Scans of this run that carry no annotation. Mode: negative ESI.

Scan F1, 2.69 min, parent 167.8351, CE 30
strong (>30%): 132.866
medium (5-30%): 167.835

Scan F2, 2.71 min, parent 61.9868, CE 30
strong (>30%): 61.987

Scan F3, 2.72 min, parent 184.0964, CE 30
strong (>30%): 74.023 184.096
medium (5-30%): 140.106
weak (<5%): 52.930 70.889

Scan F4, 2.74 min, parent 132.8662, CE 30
strong (>30%): 132.866
weak (<5%): 52.733 72.730 88.096 91.048 98.385

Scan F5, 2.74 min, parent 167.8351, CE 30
strong (>30%): 132.866
medium (5-30%): 167.835

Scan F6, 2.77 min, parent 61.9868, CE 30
strong (>30%): 61.987

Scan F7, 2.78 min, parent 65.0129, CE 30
strong (>30%): 65.013
weak (<5%): 51.764 62.101

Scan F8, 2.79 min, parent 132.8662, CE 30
strong (>30%): 132.866
weak (<5%): 69.544

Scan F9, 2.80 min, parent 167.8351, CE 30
strong (>30%): 132.866
medium (5-30%): 167.835

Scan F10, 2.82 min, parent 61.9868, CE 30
strong (>30%): 61.987

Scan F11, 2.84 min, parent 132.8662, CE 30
strong (>30%): 132.866
weak (<5%): 62.617 91.927 104.911

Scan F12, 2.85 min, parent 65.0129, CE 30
strong (>30%): 65.013
weak (<5%): 53.365

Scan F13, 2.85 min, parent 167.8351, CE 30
strong (>30%): 132.866
medium (5-30%): 167.835

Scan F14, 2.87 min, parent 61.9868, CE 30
strong (>30%): 61.987

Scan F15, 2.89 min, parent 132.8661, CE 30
strong (>30%): 132.866
weak (<5%): 52.227 55.238 96.909

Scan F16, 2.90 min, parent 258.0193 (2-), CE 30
strong (>30%): 79.956 210.529 258.019
medium (5-30%): 190.076 211.031 218.040 219.844 221.842 421.060 435.075 436.083
weak (<5%): 51.862 74.317 96.959 218.543 393.061 394.087 407.075 461.931

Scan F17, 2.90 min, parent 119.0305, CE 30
strong (>30%): 63.004 119.031
medium (5-30%): 55.755

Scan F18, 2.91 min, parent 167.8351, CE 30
strong (>30%): 132.866
medium (5-30%): 167.835
weak (<5%): 126.029

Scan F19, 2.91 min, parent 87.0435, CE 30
strong (>30%): 87.044
medium (5-30%): 69.639 73.430

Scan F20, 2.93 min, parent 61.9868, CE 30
strong (>30%): 61.987

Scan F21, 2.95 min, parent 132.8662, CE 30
strong (>30%): 132.866
weak (<5%): 58.041 82.101 115.002

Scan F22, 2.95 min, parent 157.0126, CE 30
strong (>30%): 113.059
medium (5-30%): 93.112 107.072 113.005

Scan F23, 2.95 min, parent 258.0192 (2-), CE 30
strong (>30%): 79.956 210.529 218.040 258.019
medium (5-30%): 211.031 421.058 435.074 436.079
weak (<5%): 179.033 190.076 218.542 355.117 356.125 407.078

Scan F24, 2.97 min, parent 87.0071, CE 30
strong (>30%): 86.560 87.007

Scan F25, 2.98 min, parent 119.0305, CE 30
strong (>30%): 63.004 119.031
medium (5-30%): 92.954 101.020

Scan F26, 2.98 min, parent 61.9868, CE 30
strong (>30%): 61.987

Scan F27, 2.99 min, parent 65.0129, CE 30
strong (>30%): 65.013
weak (<5%): 64.005 64.944

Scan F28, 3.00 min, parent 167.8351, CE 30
strong (>30%): 132.866
medium (5-30%): 167.835

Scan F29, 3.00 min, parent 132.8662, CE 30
strong (>30%): 132.866
weak (<5%): 68.050 100.922

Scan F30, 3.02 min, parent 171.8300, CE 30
strong (>30%): 134.864 136.861 171.830
weak (<5%): 99.924 115.919 118.074

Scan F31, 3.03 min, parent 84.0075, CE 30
strong (>30%): 50.927 74.534 75.130

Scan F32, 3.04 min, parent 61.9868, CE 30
strong (>30%): 61.987

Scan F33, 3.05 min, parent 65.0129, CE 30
strong (>30%): 65.013
weak (<5%): 64.005

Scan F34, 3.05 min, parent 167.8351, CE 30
strong (>30%): 132.866
medium (5-30%): 167.835

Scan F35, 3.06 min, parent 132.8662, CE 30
strong (>30%): 132.866
weak (<5%): 61.284 75.357 99.274

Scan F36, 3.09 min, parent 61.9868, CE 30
strong (>30%): 61.987

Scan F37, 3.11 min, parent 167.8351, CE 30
strong (>30%): 132.866
medium (5-30%): 167.835

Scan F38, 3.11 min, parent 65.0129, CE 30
strong (>30%): 65.013
weak (<5%): 50.398 57.091

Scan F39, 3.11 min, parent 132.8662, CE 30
strong (>30%): 132.866
weak (<5%): 85.717 102.802

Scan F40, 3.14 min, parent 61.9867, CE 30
strong (>30%): 61.987

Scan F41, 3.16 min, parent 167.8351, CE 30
strong (>30%): 132.866
medium (5-30%): 167.835

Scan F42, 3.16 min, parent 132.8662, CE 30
strong (>30%): 132.866
weak (<5%): 52.456 62.837 103.748 127.393

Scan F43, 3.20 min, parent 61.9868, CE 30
strong (>30%): 61.987

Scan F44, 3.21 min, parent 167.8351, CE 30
strong (>30%): 132.866
medium (5-30%): 167.835

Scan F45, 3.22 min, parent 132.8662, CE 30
strong (>30%): 132.866
weak (<5%): 87.077

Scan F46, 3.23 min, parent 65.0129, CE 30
strong (>30%): 65.013
weak (<5%): 64.005

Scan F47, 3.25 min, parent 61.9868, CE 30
strong (>30%): 61.987

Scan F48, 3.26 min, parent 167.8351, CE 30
strong (>30%): 132.866
medium (5-30%): 167.835

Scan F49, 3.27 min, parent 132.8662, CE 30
strong (>30%): 132.866
weak (<5%): 60.072 86.999

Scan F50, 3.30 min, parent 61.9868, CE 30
strong (>30%): 61.987

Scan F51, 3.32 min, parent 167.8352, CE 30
strong (>30%): 132.866
medium (5-30%): 167.835

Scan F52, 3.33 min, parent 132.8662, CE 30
strong (>30%): 132.866
weak (<5%): 77.485 80.306 129.997

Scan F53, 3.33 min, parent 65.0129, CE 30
strong (>30%): 65.013
weak (<5%): 64.005 64.052

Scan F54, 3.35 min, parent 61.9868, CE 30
strong (>30%): 61.987

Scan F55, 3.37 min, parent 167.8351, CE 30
strong (>30%): 132.866
medium (5-30%): 167.835

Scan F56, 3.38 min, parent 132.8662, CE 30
strong (>30%): 132.866
weak (<5%): 51.671 101.009

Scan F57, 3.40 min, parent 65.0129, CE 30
strong (>30%): 65.013
weak (<5%): 64.005 64.944

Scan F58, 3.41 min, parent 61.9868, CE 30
strong (>30%): 61.987

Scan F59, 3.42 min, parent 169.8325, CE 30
strong (>30%): 132.866 134.864
medium (5-30%): 169.833
weak (<5%): 126.054

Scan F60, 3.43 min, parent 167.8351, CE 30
strong (>30%): 132.866
medium (5-30%): 167.835

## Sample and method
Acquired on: Thermo Q Exactive Plus Orbitrap
Sample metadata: run type: pooled QC; method: HILIC, negative mode; material: Jejunum
Study: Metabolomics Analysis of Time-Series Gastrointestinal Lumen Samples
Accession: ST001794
